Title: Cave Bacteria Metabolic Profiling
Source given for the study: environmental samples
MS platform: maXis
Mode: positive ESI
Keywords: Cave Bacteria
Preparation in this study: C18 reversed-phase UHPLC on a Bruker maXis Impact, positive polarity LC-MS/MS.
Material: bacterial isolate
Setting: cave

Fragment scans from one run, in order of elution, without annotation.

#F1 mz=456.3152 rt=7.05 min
(117.088, 59%),
(177.107, 37%),
(313.196, 55%),
(331.205, 73%),
(371.240, 58%),
(375.333, 38%),
(387.238, 48%),
(389.250, 78%),
(413.256, 54%),
(447.292, 100%)

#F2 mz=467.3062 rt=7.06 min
(172.094, 8%),
(230.984, 7%),
(234.082, 8%),
(254.100, 8%),
(260.143, 8%),
(305.141, 7%),
(402.080, 7%),
(465.198, 10%),
(465.381, 9%),
(467.307, 100%)

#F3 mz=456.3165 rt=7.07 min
(115.078, 54%),
(126.055, 51%),
(172.096, 61%),
(204.055, 45%),
(219.111, 55%),
(233.190, 61%),
(283.259, 82%),
(313.196, 60%),
(331.205, 100%),
(447.293, 94%)

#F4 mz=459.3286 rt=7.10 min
(84.050, 9%),
(91.057, 11%),
(172.098, 8%),
(228.144, 8%),
(271.128, 10%),
(283.267, 10%),
(283.300, 10%),
(389.264, 8%),
(419.089, 9%),
(459.328, 100%)

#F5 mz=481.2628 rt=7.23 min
(133.099, 7%),
(134.089, 6%),
(165.028, 7%),
(172.093, 9%),
(221.906, 7%),
(240.084, 11%),
(254.100, 8%),
(301.150, 11%),
(356.264, 6%),
(481.261, 100%)

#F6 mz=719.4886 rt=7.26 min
(212.092, 5%),
(223.202, 4%),
(387.460, 4%),
(485.215, 4%),
(507.086, 4%),
(535.352, 4%),
(656.696, 4%),
(660.378, 6%),
(661.324, 5%),
(719.491, 100%)

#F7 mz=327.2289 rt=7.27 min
(95.084, 11%),
(129.091, 11%),
(151.133, 10%),
(204.984, 11%),
(207.001, 10%),
(271.043, 9%),
(302.180, 11%),
(309.264, 10%),
(313.846, 10%),
(327.228, 100%)

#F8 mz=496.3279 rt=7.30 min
(148.992, 3%),
(273.160, 3%),
(301.137, 4%),
(310.684, 3%),
(322.173, 3%),
(389.256, 3%),
(437.235, 3%),
(458.319, 3%),
(479.247, 3%),
(496.329, 100%)

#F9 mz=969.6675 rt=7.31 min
(230.103, 2%),
(280.131, 2%),
(362.868, 2%),
(437.268, 2%),
(524.935, 2%),
(528.256, 2%),
(553.346, 3%),
(901.813, 3%),
(946.179, 2%),
(969.667, 100%)

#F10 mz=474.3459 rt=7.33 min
(108.086, 28%),
(117.089, 32%),
(164.122, 26%),
(213.129, 26%),
(304.151, 26%),
(327.291, 27%),
(339.225, 28%),
(416.290, 28%),
(429.381, 39%),
(474.347, 100%)

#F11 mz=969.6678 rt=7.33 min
(150.074, 3%),
(301.139, 4%),
(401.251, 3%),
(696.394, 3%),
(698.599, 3%),
(712.204, 3%),
(723.457, 3%),
(755.925, 3%),
(883.137, 3%),
(969.669, 100%)

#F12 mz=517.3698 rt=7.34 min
(87.043, 5%),
(172.097, 14%),
(186.118, 6%),
(203.059, 6%),
(240.088, 6%),
(253.008, 6%),
(301.089, 7%),
(301.149, 5%),
(325.879, 6%),
(517.369, 100%)

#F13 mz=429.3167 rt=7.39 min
(130.109, 13%),
(149.063, 14%),
(170.014, 13%),
(172.095, 13%),
(256.278, 12%),
(261.126, 14%),
(303.161, 15%),
(355.185, 18%),
(385.229, 20%),
(429.318, 100%)

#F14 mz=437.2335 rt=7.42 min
(155.013, 13%),
(171.026, 16%),
(174.990, 16%),
(189.004, 14%),
(241.066, 15%),
(271.083, 16%),
(307.120, 25%),
(396.143, 15%),
(414.170, 18%),
(437.236, 100%)

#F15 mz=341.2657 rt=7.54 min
(110.073, 9%),
(145.107, 9%),
(162.127, 8%),
(243.062, 9%),
(244.969, 9%),
(247.905, 9%),
(275.110, 8%),
(284.224, 8%),
(319.097, 10%),
(341.264, 100%)

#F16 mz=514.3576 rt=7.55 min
(175.133, 17%),
(297.245, 17%),
(313.199, 32%),
(331.210, 35%),
(371.243, 23%),
(389.249, 100%),
(447.296, 73%),
(449.306, 17%),
(505.334, 36%),
(506.333, 29%)

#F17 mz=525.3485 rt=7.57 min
(172.101, 2%),
(254.100, 2%),
(297.239, 2%),
(301.144, 2%),
(313.196, 2%),
(389.245, 3%),
(522.342, 2%),
(522.834, 2%),
(523.263, 2%),
(525.349, 100%)

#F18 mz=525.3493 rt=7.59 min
(158.080, 2%),
(161.134, 2%),
(172.100, 2%),
(313.196, 3%),
(331.206, 2%),
(389.257, 2%),
(447.289, 3%),
(448.288, 2%),
(505.340, 2%),
(525.350, 100%)

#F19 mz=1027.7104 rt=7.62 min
(292.236, 3%),
(389.222, 3%),
(450.261, 3%),
(569.092, 3%),
(569.956, 4%),
(598.082, 3%),
(638.262, 3%),
(659.939, 3%),
(1007.623, 4%),
(1027.708, 100%)

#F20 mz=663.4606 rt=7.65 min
(135.009, 5%),
(229.154, 6%),
(240.078, 5%),
(311.091, 5%),
(311.705, 6%),
(316.920, 6%),
(367.967, 5%),
(480.794, 5%),
(569.633, 6%),
(663.465, 100%)

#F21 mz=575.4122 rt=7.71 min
(80.946, 5%),
(225.119, 5%),
(235.026, 5%),
(301.138, 9%),
(320.793, 5%),
(394.934, 5%),
(401.355, 5%),
(405.992, 5%),
(573.311, 5%),
(575.412, 100%)

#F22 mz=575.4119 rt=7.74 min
(81.072, 9%),
(172.119, 10%),
(175.034, 12%),
(290.136, 13%),
(301.131, 18%),
(301.135, 18%),
(453.142, 10%),
(516.324, 17%),
(532.623, 11%),
(575.411, 100%)

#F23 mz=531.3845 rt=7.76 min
(87.042, 21%),
(109.087, 15%),
(115.076, 16%),
(120.986, 13%),
(172.095, 21%),
(184.894, 17%),
(257.026, 15%),
(268.112, 14%),
(348.410, 16%),
(531.384, 100%)

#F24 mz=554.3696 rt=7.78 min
(141.003, 4%),
(153.052, 4%),
(172.098, 12%),
(234.152, 4%),
(244.137, 5%),
(308.147, 4%),
(389.249, 5%),
(402.782, 4%),
(447.295, 6%),
(554.371, 100%)

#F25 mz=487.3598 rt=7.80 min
(98.069, 12%),
(172.097, 29%),
(174.081, 14%),
(184.082, 13%),
(245.174, 12%),
(286.027, 12%),
(356.955, 12%),
(426.330, 16%),
(484.274, 14%),
(487.358, 100%)

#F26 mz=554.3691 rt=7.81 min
(117.091, 3%),
(172.091, 2%),
(191.015, 2%),
(244.131, 2%),
(309.159, 2%),
(389.250, 2%),
(447.286, 2%),
(505.339, 2%),
(506.333, 2%),
(554.369, 100%)

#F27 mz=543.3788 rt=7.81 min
(117.090, 41%),
(175.131, 25%),
(255.153, 21%),
(313.197, 57%),
(331.208, 43%),
(389.249, 100%),
(390.256, 29%),
(447.291, 95%),
(448.299, 28%),
(505.333, 35%)

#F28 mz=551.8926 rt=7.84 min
(186.124, 71%),
(252.145, 68%),
(313.197, 69%),
(331.204, 100%),
(332.208, 73%),
(371.239, 70%),
(389.252, 88%),
(447.299, 85%),
(487.311, 64%),
(505.341, 73%)

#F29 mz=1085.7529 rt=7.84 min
(117.091, 5%),
(118.969, 4%),
(130.087, 4%),
(175.134, 3%),
(304.264, 3%),
(554.267, 4%),
(558.248, 3%),
(645.911, 3%),
(1034.830, 4%),
(1085.749, 100%)

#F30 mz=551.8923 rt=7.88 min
(172.095, 55%),
(184.886, 54%),
(254.100, 72%),
(389.252, 100%),
(390.250, 51%),
(429.289, 69%),
(447.289, 93%),
(448.294, 80%),
(481.264, 54%),
(505.333, 55%)

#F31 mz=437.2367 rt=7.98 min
(105.071, 7%),
(176.003, 6%),
(184.886, 10%),
(195.111, 6%),
(211.129, 6%),
(219.111, 6%),
(231.029, 6%),
(290.055, 6%),
(390.240, 6%),
(437.235, 100%)

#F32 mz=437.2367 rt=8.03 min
(155.036, 6%),
(170.026, 6%),
(173.102, 7%),
(177.004, 7%),
(184.890, 11%),
(195.990, 6%),
(297.092, 6%),
(309.176, 7%),
(359.804, 6%),
(437.235, 100%)

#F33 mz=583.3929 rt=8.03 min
(87.043, 4%),
(164.918, 5%),
(172.098, 6%),
(268.113, 4%),
(301.145, 4%),
(305.243, 5%),
(389.252, 7%),
(505.332, 4%),
(568.448, 4%),
(583.391, 100%)

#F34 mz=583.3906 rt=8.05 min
(117.087, 3%),
(331.209, 4%),
(389.247, 4%),
(447.292, 3%),
(505.326, 3%),
(505.354, 2%),
(525.276, 2%),
(563.388, 3%),
(581.282, 2%),
(583.390, 100%)

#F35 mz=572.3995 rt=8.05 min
(117.090, 41%),
(313.196, 38%),
(331.207, 65%),
(389.249, 89%),
(447.290, 93%),
(448.293, 44%),
(505.335, 100%),
(563.368, 47%),
(569.313, 54%),
(570.319, 55%)

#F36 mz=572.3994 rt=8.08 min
(117.090, 44%),
(331.207, 57%),
(371.237, 26%),
(389.249, 100%),
(390.253, 24%),
(447.291, 76%),
(505.332, 56%),
(506.340, 33%),
(563.378, 31%),
(569.310, 45%)

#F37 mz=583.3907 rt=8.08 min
(117.091, 1%),
(175.129, 1%),
(184.889, 1%),
(331.207, 1%),
(332.218, 1%),
(389.252, 2%),
(447.295, 2%),
(505.329, 3%),
(563.371, 1%),
(583.391, 100%)

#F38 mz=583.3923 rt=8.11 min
(117.090, 2%),
(175.134, 1%),
(186.122, 1%),
(313.195, 2%),
(331.208, 1%),
(389.247, 2%),
(447.293, 3%),
(505.342, 2%),
(558.019, 2%),
(583.391, 100%)

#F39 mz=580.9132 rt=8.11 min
(117.091, 59%),
(186.124, 42%),
(313.197, 46%),
(389.246, 100%),
(429.282, 35%),
(447.294, 66%),
(505.336, 68%),
(507.333, 34%),
(563.373, 43%),
(579.351, 49%)

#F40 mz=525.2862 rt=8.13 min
(90.974, 6%),
(181.100, 7%),
(184.888, 15%),
(216.053, 5%),
(254.093, 9%),
(301.139, 9%),
(320.042, 5%),
(391.154, 6%),
(462.675, 6%),
(525.288, 100%)

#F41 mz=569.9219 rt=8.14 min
(175.133, 32%),
(313.198, 84%),
(331.210, 39%),
(389.250, 100%),
(390.256, 25%),
(447.293, 96%),
(448.294, 31%),
(503.321, 35%),
(505.334, 91%),
(563.371, 52%)

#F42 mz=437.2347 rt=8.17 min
(158.095, 11%),
(166.915, 7%),
(172.093, 11%),
(245.071, 6%),
(272.052, 8%),
(303.010, 7%),
(339.141, 7%),
(380.084, 7%),
(387.389, 7%),
(437.236, 100%)

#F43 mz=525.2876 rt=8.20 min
(87.043, 7%),
(197.079, 7%),
(268.943, 8%),
(269.945, 8%),
(296.971, 15%),
(317.195, 10%),
(381.056, 10%),
(383.059, 8%),
(523.326, 13%),
(525.285, 100%)

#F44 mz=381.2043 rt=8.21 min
(116.971, 52%),
(145.014, 31%),
(158.998, 48%),
(170.996, 42%),
(173.011, 33%),
(174.989, 46%),
(176.984, 39%),
(184.984, 31%),
(189.003, 100%),
(299.153, 31%)

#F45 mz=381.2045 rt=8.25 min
(116.974, 38%),
(170.995, 72%),
(173.012, 34%),
(174.990, 100%),
(183.045, 39%),
(184.987, 57%),
(185.008, 39%),
(189.005, 77%),
(199.027, 59%),
(299.155, 36%)

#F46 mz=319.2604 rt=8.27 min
(215.035, 14%),
(227.984, 21%),
(230.001, 13%),
(245.995, 29%),
(248.011, 14%),
(260.011, 72%),
(260.997, 11%),
(278.021, 93%),
(290.021, 66%),
(308.033, 100%)

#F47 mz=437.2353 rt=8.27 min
(101.062, 10%),
(158.080, 9%),
(180.064, 7%),
(283.043, 8%),
(304.805, 7%),
(348.166, 8%),
(351.180, 9%),
(382.448, 8%),
(401.025, 7%),
(437.237, 100%)

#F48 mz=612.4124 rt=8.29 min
(117.110, 2%),
(175.132, 3%),
(252.879, 3%),
(255.159, 3%),
(371.236, 3%),
(371.292, 2%),
(390.255, 2%),
(505.328, 3%),
(518.280, 2%),
(612.412, 100%)

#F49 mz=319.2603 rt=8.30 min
(215.035, 16%),
(215.986, 9%),
(227.985, 19%),
(230.001, 14%),
(245.995, 30%),
(248.011, 17%),
(260.012, 74%),
(278.022, 83%),
(290.022, 78%),
(308.032, 100%)

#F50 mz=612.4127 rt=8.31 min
(117.090, 2%),
(175.128, 2%),
(313.191, 1%),
(331.209, 2%),
(389.250, 4%),
(390.254, 1%),
(447.293, 3%),
(505.336, 3%),
(563.371, 2%),
(612.412, 100%)

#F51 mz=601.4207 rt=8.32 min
(117.090, 60%),
(175.132, 33%),
(313.199, 26%),
(331.208, 31%),
(389.251, 66%),
(390.256, 25%),
(447.291, 100%),
(503.316, 25%),
(505.332, 62%),
(563.376, 30%)

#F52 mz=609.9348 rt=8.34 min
(117.090, 50%),
(175.127, 64%),
(233.176, 47%),
(313.197, 61%),
(331.210, 74%),
(371.241, 35%),
(429.275, 44%),
(447.292, 76%),
(505.335, 56%),
(563.379, 100%)

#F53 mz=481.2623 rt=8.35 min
(130.044, 6%),
(147.007, 6%),
(156.191, 7%),
(225.144, 6%),
(264.842, 6%),
(284.128, 6%),
(301.056, 6%),
(319.275, 7%),
(371.254, 6%),
(481.261, 100%)

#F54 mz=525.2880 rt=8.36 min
(217.036, 9%),
(299.000, 8%),
(378.053, 8%),
(414.783, 8%),
(441.794, 9%),
(469.167, 8%),
(522.393, 8%),
(522.595, 14%),
(523.279, 9%),
(525.286, 100%)

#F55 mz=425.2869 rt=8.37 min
(123.116, 7%),
(169.038, 7%),
(183.018, 6%),
(185.046, 6%),
(212.089, 6%),
(254.908, 7%),
(261.109, 6%),
(310.212, 6%),
(345.323, 7%),
(425.285, 100%)

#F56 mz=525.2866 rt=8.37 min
(108.055, 6%),
(132.991, 6%),
(136.092, 6%),
(183.026, 6%),
(189.010, 8%),
(252.885, 7%),
(380.304, 6%),
(421.228, 6%),
(517.479, 8%),
(525.287, 100%)

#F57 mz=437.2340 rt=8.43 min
(134.965, 7%),
(158.078, 8%),
(165.015, 8%),
(178.080, 8%),
(184.889, 11%),
(211.106, 8%),
(212.086, 8%),
(263.111, 8%),
(431.848, 8%),
(437.235, 100%)

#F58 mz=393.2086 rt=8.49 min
(135.120, 12%),
(143.004, 25%),
(149.024, 38%),
(172.102, 11%),
(174.992, 23%),
(251.852, 12%),
(333.096, 11%),
(379.303, 12%),
(391.276, 26%),
(393.209, 100%)

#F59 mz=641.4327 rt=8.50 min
(255.125, 4%),
(280.108, 5%),
(331.712, 4%),
(350.805, 4%),
(365.889, 4%),
(389.246, 5%),
(390.247, 5%),
(426.861, 5%),
(505.322, 4%),
(641.434, 100%)

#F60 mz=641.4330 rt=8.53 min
(147.067, 2%),
(175.140, 2%),
(307.080, 2%),
(313.200, 2%),
(371.246, 2%),
(389.246, 2%),
(474.019, 2%),
(506.334, 2%),
(621.406, 2%),
(641.435, 100%)

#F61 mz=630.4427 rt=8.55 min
(117.092, 41%),
(175.133, 46%),
(313.199, 32%),
(331.210, 60%),
(389.250, 86%),
(447.291, 100%),
(448.294, 40%),
(505.338, 66%),
(563.372, 48%),
(621.418, 35%)

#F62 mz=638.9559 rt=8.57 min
(115.074, 46%),
(157.100, 51%),
(175.134, 47%),
(389.250, 100%),
(447.289, 92%),
(503.315, 45%),
(505.336, 89%),
(506.339, 56%),
(563.381, 67%),
(619.399, 41%)

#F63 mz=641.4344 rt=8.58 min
(117.089, 2%),
(164.922, 1%),
(186.121, 1%),
(313.200, 2%),
(331.210, 2%),
(371.239, 1%),
(389.252, 2%),
(447.291, 3%),
(505.337, 2%),
(641.434, 100%)

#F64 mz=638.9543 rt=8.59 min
(117.089, 69%),
(186.126, 38%),
(273.172, 40%),
(331.211, 53%),
(389.252, 100%),
(390.263, 49%),
(447.291, 46%),
(448.292, 48%),
(505.335, 95%),
(619.399, 46%)

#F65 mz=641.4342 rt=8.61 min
(117.089, 1%),
(313.202, 1%),
(389.250, 1%),
(447.293, 1%),
(448.288, 1%),
(505.332, 1%),
(561.355, 1%),
(563.386, 1%),
(639.435, 1%),
(641.434, 100%)

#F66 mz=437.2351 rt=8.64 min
(97.972, 6%),
(109.103, 7%),
(141.025, 7%),
(160.993, 9%),
(184.889, 7%),
(202.929, 6%),
(315.167, 8%),
(359.872, 7%),
(435.221, 5%),
(437.235, 100%)

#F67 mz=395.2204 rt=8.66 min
(116.974, 41%),
(145.016, 33%),
(158.995, 32%),
(170.995, 43%),
(172.988, 30%),
(173.009, 54%),
(174.989, 100%),
(189.006, 84%),
(313.165, 37%),
(393.210, 53%)

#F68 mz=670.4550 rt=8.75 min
(117.090, 3%),
(186.123, 6%),
(271.090, 3%),
(389.247, 4%),
(447.291, 3%),
(448.295, 4%),
(505.337, 5%),
(583.270, 3%),
(667.403, 3%),
(670.455, 100%)

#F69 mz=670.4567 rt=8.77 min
(99.084, 2%),
(371.254, 2%),
(389.248, 2%),
(448.292, 2%),
(505.333, 3%),
(506.330, 2%),
(533.093, 2%),
(660.810, 2%),
(668.446, 2%),
(670.456, 100%)

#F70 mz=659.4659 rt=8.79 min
(117.090, 48%),
(175.132, 65%),
(313.199, 46%),
(331.209, 59%),
(389.251, 92%),
(447.294, 82%),
(505.339, 100%),
(506.339, 40%),
(563.379, 58%),
(621.420, 50%)

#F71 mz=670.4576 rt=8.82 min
(117.090, 1%),
(186.132, 1%),
(389.253, 3%),
(390.251, 1%),
(447.295, 2%),
(448.298, 1%),
(505.340, 1%),
(563.393, 1%),
(621.423, 1%),
(670.458, 100%)

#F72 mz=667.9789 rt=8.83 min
(117.091, 53%),
(175.132, 38%),
(186.128, 37%),
(313.198, 51%),
(389.252, 47%),
(447.294, 100%),
(505.340, 41%),
(563.372, 39%),
(621.416, 45%),
(622.030, 60%)

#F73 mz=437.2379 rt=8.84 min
(155.086, 6%),
(157.016, 8%),
(170.905, 6%),
(172.995, 6%),
(184.985, 6%),
(192.018, 6%),
(194.081, 6%),
(199.021, 6%),
(229.047, 6%),
(437.239, 100%)

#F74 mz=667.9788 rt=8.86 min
(117.091, 100%),
(175.134, 83%),
(233.172, 34%),
(371.241, 39%),
(389.248, 49%),
(390.253, 44%),
(447.294, 75%),
(563.382, 59%),
(622.036, 41%),
(666.430, 36%)

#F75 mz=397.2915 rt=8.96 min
(115.963, 13%),
(155.015, 19%),
(158.996, 15%),
(175.003, 20%),
(184.887, 18%),
(186.979, 17%),
(189.001, 21%),
(196.051, 14%),
(211.102, 13%),
(397.293, 100%)

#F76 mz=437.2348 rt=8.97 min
(112.078, 6%),
(131.084, 7%),
(164.922, 8%),
(170.993, 6%),
(184.892, 16%),
(187.025, 7%),
(252.876, 8%),
(313.170, 7%),
(390.192, 7%),
(437.235, 100%)

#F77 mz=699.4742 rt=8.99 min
(117.091, 5%),
(120.992, 4%),
(233.177, 4%),
(297.136, 3%),
(505.333, 3%),
(506.331, 3%),
(563.389, 3%),
(679.469, 3%),
(692.613, 3%),
(699.475, 100%)

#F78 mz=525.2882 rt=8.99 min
(86.096, 8%),
(87.045, 9%),
(116.069, 9%),
(172.096, 12%),
(184.886, 11%),
(301.142, 11%),
(495.830, 10%),
(523.277, 9%),
(523.596, 9%),
(525.287, 100%)

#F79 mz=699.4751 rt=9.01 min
(95.084, 2%),
(173.104, 2%),
(254.102, 2%),
(389.254, 3%),
(447.292, 5%),
(505.329, 3%),
(563.364, 2%),
(563.391, 2%),
(622.413, 2%),
(699.475, 100%)

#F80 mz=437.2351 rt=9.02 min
(116.983, 5%),
(168.981, 7%),
(172.099, 6%),
(184.891, 7%),
(191.189, 5%),
(196.029, 5%),
(200.032, 5%),
(271.021, 6%),
(271.096, 5%),
(437.236, 100%)

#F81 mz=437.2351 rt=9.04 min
(141.994, 8%),
(158.994, 11%),
(164.920, 7%),
(168.114, 8%),
(184.888, 12%),
(186.110, 8%),
(300.122, 7%),
(331.917, 7%),
(390.243, 7%),
(437.237, 100%)

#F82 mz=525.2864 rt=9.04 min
(148.118, 6%),
(150.101, 6%),
(184.887, 9%),
(184.908, 8%),
(252.922, 6%),
(306.846, 8%),
(340.860, 6%),
(390.239, 6%),
(397.735, 6%),
(525.286, 100%)

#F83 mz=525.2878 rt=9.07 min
(164.923, 8%),
(184.888, 15%),
(301.224, 8%),
(477.821, 6%),
(491.717, 7%),
(522.603, 7%),
(523.262, 18%),
(523.356, 8%),
(523.598, 7%),
(525.286, 100%)

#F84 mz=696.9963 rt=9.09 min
(115.076, 43%),
(167.105, 48%),
(184.891, 51%),
(226.944, 41%),
(389.254, 56%),
(503.335, 44%),
(505.328, 100%),
(506.343, 60%),
(563.363, 97%),
(679.456, 59%)

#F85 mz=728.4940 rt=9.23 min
(115.071, 5%),
(158.943, 3%),
(184.887, 4%),
(447.294, 4%),
(506.334, 4%),
(563.375, 3%),
(623.883, 3%),
(682.017, 3%),
(726.485, 3%),
(728.496, 100%)

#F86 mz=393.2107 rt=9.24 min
(112.967, 12%),
(149.020, 11%),
(183.074, 11%),
(184.888, 11%),
(185.890, 17%),
(273.143, 12%),
(277.290, 11%),
(303.222, 12%),
(313.173, 12%),
(393.208, 100%)

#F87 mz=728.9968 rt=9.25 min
(164.920, 2%),
(254.100, 2%),
(389.249, 2%),
(390.254, 2%),
(447.292, 4%),
(505.335, 2%),
(563.374, 4%),
(621.410, 3%),
(726.484, 2%),
(728.998, 100%)

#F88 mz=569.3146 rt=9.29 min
(184.893, 10%),
(205.044, 10%),
(213.112, 8%),
(268.090, 8%),
(284.815, 8%),
(337.102, 11%),
(366.041, 9%),
(375.005, 10%),
(525.387, 9%),
(569.311, 100%)

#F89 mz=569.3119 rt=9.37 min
(94.071, 10%),
(158.963, 9%),
(164.916, 9%),
(170.953, 9%),
(172.112, 8%),
(173.101, 8%),
(197.073, 9%),
(291.234, 9%),
(567.307, 9%),
(569.318, 100%)

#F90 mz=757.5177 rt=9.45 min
(164.918, 5%),
(283.819, 4%),
(302.709, 4%),
(347.798, 4%),
(389.247, 3%),
(505.339, 3%),
(621.418, 5%),
(679.473, 4%),
(716.135, 4%),
(757.515, 100%)

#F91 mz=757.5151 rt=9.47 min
(389.324, 2%),
(431.291, 2%),
(448.313, 2%),
(505.327, 3%),
(546.623, 2%),
(563.369, 2%),
(677.428, 2%),
(749.806, 2%),
(755.441, 3%),
(757.518, 100%)

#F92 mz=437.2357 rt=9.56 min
(122.035, 5%),
(172.096, 11%),
(177.197, 5%),
(184.888, 5%),
(347.124, 6%),
(389.270, 5%),
(418.157, 5%),
(419.251, 5%),
(435.220, 7%),
(437.235, 100%)

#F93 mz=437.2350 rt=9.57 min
(95.085, 7%),
(184.891, 14%),
(189.004, 8%),
(214.254, 7%),
(252.881, 5%),
(257.087, 5%),
(270.319, 6%),
(379.922, 5%),
(435.222, 7%),
(437.235, 100%)

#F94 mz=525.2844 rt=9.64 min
(82.945, 6%),
(163.000, 10%),
(164.915, 13%),
(240.089, 6%),
(301.139, 8%),
(481.298, 10%),
(481.395, 7%),
(522.592, 7%),
(523.272, 11%),
(525.285, 100%)

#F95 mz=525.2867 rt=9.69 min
(136.120, 5%),
(158.933, 5%),
(173.133, 6%),
(190.902, 6%),
(301.140, 6%),
(455.351, 7%),
(458.351, 6%),
(459.316, 6%),
(523.283, 6%),
(525.288, 100%)

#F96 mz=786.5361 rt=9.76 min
(282.114, 4%),
(284.818, 4%),
(331.838, 4%),
(383.775, 3%),
(389.249, 4%),
(448.289, 3%),
(488.838, 5%),
(563.387, 4%),
(679.462, 6%),
(786.538, 100%)

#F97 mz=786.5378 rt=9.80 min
(157.102, 6%),
(242.842, 5%),
(254.093, 5%),
(315.185, 5%),
(342.793, 5%),
(568.357, 6%),
(649.452, 5%),
(693.130, 5%),
(783.186, 6%),
(786.537, 100%)

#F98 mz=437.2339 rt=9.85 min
(168.142, 6%),
(184.889, 10%),
(185.885, 6%),
(219.090, 7%),
(268.109, 8%),
(269.008, 6%),
(393.217, 6%),
(435.220, 10%),
(435.319, 6%),
(437.234, 100%)

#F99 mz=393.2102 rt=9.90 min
(149.020, 11%),
(150.022, 13%),
(158.970, 14%),
(164.921, 14%),
(172.098, 11%),
(184.888, 18%),
(208.132, 11%),
(255.070, 9%),
(271.161, 10%),
(393.209, 100%)

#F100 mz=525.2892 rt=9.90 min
(185.890, 9%),
(190.903, 12%),
(270.278, 8%),
(309.078, 9%),
(439.832, 9%),
(475.850, 9%),
(478.821, 8%),
(518.664, 8%),
(523.281, 9%),
(525.285, 100%)

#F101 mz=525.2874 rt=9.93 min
(83.063, 8%),
(131.088, 8%),
(188.035, 8%),
(190.905, 9%),
(200.107, 8%),
(232.073, 7%),
(278.300, 9%),
(450.657, 8%),
(523.607, 9%),
(525.288, 100%)

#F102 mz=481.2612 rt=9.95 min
(168.906, 6%),
(172.098, 7%),
(184.886, 7%),
(208.143, 6%),
(248.008, 7%),
(331.164, 6%),
(395.269, 6%),
(396.780, 6%),
(419.394, 9%),
(481.259, 100%)

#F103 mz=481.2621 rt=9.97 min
(80.949, 5%),
(86.098, 5%),
(108.049, 5%),
(148.985, 6%),
(172.094, 9%),
(184.889, 6%),
(190.902, 7%),
(254.097, 7%),
(401.247, 5%),
(481.262, 100%)

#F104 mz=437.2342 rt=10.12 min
(90.979, 12%),
(109.103, 9%),
(144.086, 8%),
(162.874, 8%),
(184.892, 10%),
(247.014, 8%),
(301.172, 9%),
(305.131, 8%),
(435.216, 9%),
(437.234, 100%)

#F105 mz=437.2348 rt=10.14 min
(87.045, 6%),
(121.104, 5%),
(142.086, 5%),
(162.994, 9%),
(184.888, 17%),
(186.113, 7%),
(203.063, 8%),
(268.112, 8%),
(435.229, 6%),
(437.232, 100%)

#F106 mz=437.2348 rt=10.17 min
(69.010, 6%),
(144.010, 7%),
(158.081, 6%),
(186.113, 8%),
(190.049, 7%),
(268.158, 7%),
(319.218, 6%),
(413.467, 6%),
(435.226, 8%),
(437.234, 100%)

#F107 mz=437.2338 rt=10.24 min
(142.979, 7%),
(172.101, 9%),
(172.929, 7%),
(173.099, 7%),
(177.012, 8%),
(182.897, 8%),
(185.116, 8%),
(196.870, 8%),
(389.271, 7%),
(437.236, 100%)

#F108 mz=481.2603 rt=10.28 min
(95.088, 6%),
(135.115, 7%),
(146.910, 7%),
(175.033, 6%),
(177.012, 7%),
(315.200, 7%),
(343.136, 7%),
(344.221, 9%),
(344.278, 6%),
(481.262, 100%)

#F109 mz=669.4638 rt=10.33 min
(115.114, 8%),
(163.005, 9%),
(173.151, 17%),
(184.894, 10%),
(255.112, 8%),
(296.917, 8%),
(436.176, 9%),
(481.897, 9%),
(667.398, 30%),
(669.463, 100%)

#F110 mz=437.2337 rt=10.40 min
(90.974, 8%),
(106.066, 9%),
(162.998, 13%),
(172.101, 9%),
(203.059, 8%),
(300.107, 8%),
(338.289, 8%),
(359.196, 11%),
(367.933, 8%),
(437.234, 100%)

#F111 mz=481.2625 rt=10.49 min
(87.043, 12%),
(137.140, 10%),
(163.004, 10%),
(245.085, 10%),
(254.098, 14%),
(327.345, 10%),
(343.220, 18%),
(434.214, 14%),
(435.267, 13%),
(481.260, 100%)

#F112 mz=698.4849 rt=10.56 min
(186.116, 6%),
(226.951, 16%),
(288.932, 7%),
(359.212, 8%),
(359.849, 7%),
(369.235, 7%),
(369.273, 7%),
(412.971, 7%),
(432.968, 7%),
(698.484, 100%)

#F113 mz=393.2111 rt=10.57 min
(90.973, 30%),
(134.097, 16%),
(163.143, 17%),
(165.130, 24%),
(172.093, 29%),
(254.100, 21%),
(331.208, 16%),
(391.191, 17%),
(391.280, 20%),
(393.208, 100%)

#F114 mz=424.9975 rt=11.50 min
(87.045, 23%),
(172.094, 25%),
(186.108, 23%),
(282.950, 26%),
(320.035, 37%),
(322.044, 22%),
(359.930, 25%),
(401.978, 100%),
(403.978, 36%),
(411.979, 47%)

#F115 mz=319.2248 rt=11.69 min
(186.009, 9%),
(215.035, 17%),
(227.985, 16%),
(230.000, 15%),
(245.996, 31%),
(248.012, 23%),
(260.012, 71%),
(278.023, 90%),
(290.022, 69%),
(308.033, 100%)

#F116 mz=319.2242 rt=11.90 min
(215.035, 13%),
(215.986, 9%),
(227.986, 19%),
(230.001, 14%),
(245.996, 34%),
(248.010, 22%),
(260.011, 81%),
(278.022, 94%),
(290.022, 68%),
(308.033, 100%)

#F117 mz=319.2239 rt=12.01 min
(186.009, 10%),
(215.034, 17%),
(227.986, 16%),
(230.001, 15%),
(245.995, 32%),
(248.011, 19%),
(260.011, 79%),
(278.022, 100%),
(290.021, 65%),
(308.033, 100%)

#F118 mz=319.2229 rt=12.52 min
(186.007, 11%),
(215.035, 13%),
(227.985, 19%),
(230.000, 19%),
(245.996, 25%),
(248.011, 20%),
(260.011, 71%),
(278.022, 100%),
(290.022, 72%),
(308.032, 94%)
